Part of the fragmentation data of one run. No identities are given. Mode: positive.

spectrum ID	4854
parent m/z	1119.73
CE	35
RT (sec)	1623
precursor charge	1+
│ mz │ height (%) │
│ 355.05 │ 60.06 │
│ 427.19 │ 49.93 │
│ 668.09 │ 40.65 │
│ 739.95 │ 77.93 │
│ 772.89 │ 16.96 │
│ 924.03 │ 30.47 │
│ 954.42 │ 14.11 │
│ 1100.92 │ 100.00 │
END

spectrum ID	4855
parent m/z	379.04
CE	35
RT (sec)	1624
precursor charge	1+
│ mz │ height (%) │
│ 310.01 │ 29.35 │
│ 310.99 │ 100.00 │
END

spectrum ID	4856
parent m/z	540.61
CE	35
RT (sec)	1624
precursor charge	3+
│ mz │ height (%) │
│ 185.09 │ 17.04 │
│ 309.65 │ 38.48 │
│ 327.21 │ 41.41 │
│ 346.23 │ 33.76 │
│ 369.93 │ 46.78 │
│ 396.45 │ 35.91 │
│ 443.10 │ 65.48 │
│ 448.29 │ 29.52 │
│ 470.51 │ 57.08 │
│ 512.15 │ 21.18 │
│ 519.96 │ 100.00 │
│ 522.41 │ 92.97 │
│ 525.41 │ 41.75 │
│ 565.94 │ 21.26 │
│ 679.90 │ 33.79 │
│ 736.38 │ 83.45 │
│ 785.38 │ 20.53 │
│ 870.80 │ 19.13 │
END

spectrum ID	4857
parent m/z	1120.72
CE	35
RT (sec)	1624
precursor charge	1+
│ mz │ height (%) │
│ 316.10 │ 14.54 │
│ 766.12 │ 30.93 │
│ 785.43 │ 22.56 │
│ 842.12 │ 24.05 │
│ 878.00 │ 26.25 │
│ 879.01 │ 58.25 │
│ 912.31 │ 17.26 │
│ 944.62 │ 25.49 │
│ 948.70 │ 13.26 │
│ 961.13 │ 12.62 │
│ 964.47 │ 24.90 │
│ 976.53 │ 18.84 │
│ 990.01 │ 41.94 │
│ 994.88 │ 19.29 │
│ 1007.54 │ 36.99 │
│ 1010.65 │ 100.00 │
│ 1093.43 │ 44.56 │
│ 1102.82 │ 17.79 │
END

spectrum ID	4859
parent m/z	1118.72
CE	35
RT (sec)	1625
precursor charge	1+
│ mz │ height (%) │
│ 759.26 │ 68.85 │
│ 863.84 │ 37.89 │
│ 894.03 │ 32.23 │
│ 919.41 │ 38.28 │
│ 924.24 │ 42.90 │
│ 989.28 │ 59.72 │
│ 1091.70 │ 100.00 │
END

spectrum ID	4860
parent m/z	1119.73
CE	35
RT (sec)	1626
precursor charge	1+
│ mz │ height (%) │
│ 426.13 │ 17.48 │
│ 539.26 │ 32.69 │
│ 686.44 │ 32.06 │
│ 703.95 │ 22.71 │
│ 759.23 │ 60.40 │
│ 807.20 │ 28.37 │
│ 837.59 │ 52.20 │
│ 878.02 │ 6.80 │
│ 1026.34 │ 34.08 │
│ 1027.00 │ 21.25 │
│ 1073.55 │ 100.00 │
│ 1078.01 │ 26.46 │
│ 1095.39 │ 82.62 │
END

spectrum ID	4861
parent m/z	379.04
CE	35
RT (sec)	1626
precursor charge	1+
│ mz │ height (%) │
│ 309.98 │ 32.59 │
│ 310.97 │ 100.00 │
END

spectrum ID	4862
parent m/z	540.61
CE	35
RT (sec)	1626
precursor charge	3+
│ mz │ height (%) │
│ 292.42 │ 39.21 │
│ 310.15 │ 29.30 │
│ 329.39 │ 36.33 │
│ 377.20 │ 21.29 │
│ 378.14 │ 78.96 │
│ 449.47 │ 19.15 │
│ 472.87 │ 17.72 │
│ 482.78 │ 19.07 │
│ 505.22 │ 49.95 │
│ 506.12 │ 26.42 │
│ 522.28 │ 100.00 │
│ 523.29 │ 61.52 │
│ 524.82 │ 25.54 │
│ 682.25 │ 15.19 │
│ 735.46 │ 17.32 │
│ 736.53 │ 67.14 │
│ 775.50 │ 17.41 │
│ 985.66 │ 26.51 │
END

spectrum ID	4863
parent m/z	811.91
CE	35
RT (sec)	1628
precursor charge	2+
│ mz │ height (%) │
│ 666.28 │ 11.93 │
│ 667.01 │ 5.12 │
│ 680.25 │ 53.91 │
│ 681.05 │ 21.25 │
│ 723.03 │ 19.52 │
│ 728.51 │ 5.67 │
│ 736.80 │ 100.00 │
│ 737.52 │ 44.38 │
│ 788.54 │ 26.27 │
│ 793.28 │ 5.03 │
│ 794.07 │ 9.91 │
│ 802.28 │ 8.11 │
│ 1065.49 │ 4.77 │
│ 1066.48 │ 6.91 │
│ 1164.54 │ 8.56 │
│ 1165.58 │ 20.61 │
│ 1166.61 │ 8.69 │
│ 1222.64 │ 8.30 │
END

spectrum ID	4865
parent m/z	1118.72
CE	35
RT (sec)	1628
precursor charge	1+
│ mz │ height (%) │
│ 489.38 │ 19.79 │
│ 666.76 │ 26.98 │
│ 892.25 │ 28.20 │
│ 953.15 │ 48.07 │
│ 1075.62 │ 49.29 │
│ 1076.27 │ 41.33 │
│ 1087.18 │ 100.00 │
END

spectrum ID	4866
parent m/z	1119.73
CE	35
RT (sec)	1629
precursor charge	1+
│ mz │ height (%) │
│ 419.32 │ 27.29 │
│ 495.23 │ 20.24 │
│ 682.62 │ 5.83 │
│ 838.48 │ 21.74 │
│ 891.09 │ 35.35 │
│ 903.53 │ 86.82 │
│ 925.70 │ 100.00 │
│ 972.27 │ 7.26 │
│ 1036.65 │ 21.78 │
│ 1038.84 │ 33.96 │
│ 1061.84 │ 17.27 │
END

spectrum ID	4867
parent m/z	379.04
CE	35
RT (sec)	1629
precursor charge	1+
│ mz │ height (%) │
│ 310.09 │ 41.63 │
│ 310.95 │ 100.00 │
END

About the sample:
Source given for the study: Brassica oleracea var. capitata
MS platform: LTQ-FT (Thermo Fisher Scientific)
Sample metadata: organism: Brassica oleracea var. capitata; treatment: 6t compost; tissue: leaf
Data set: Effect of compost for cabbage metabolites
Accession: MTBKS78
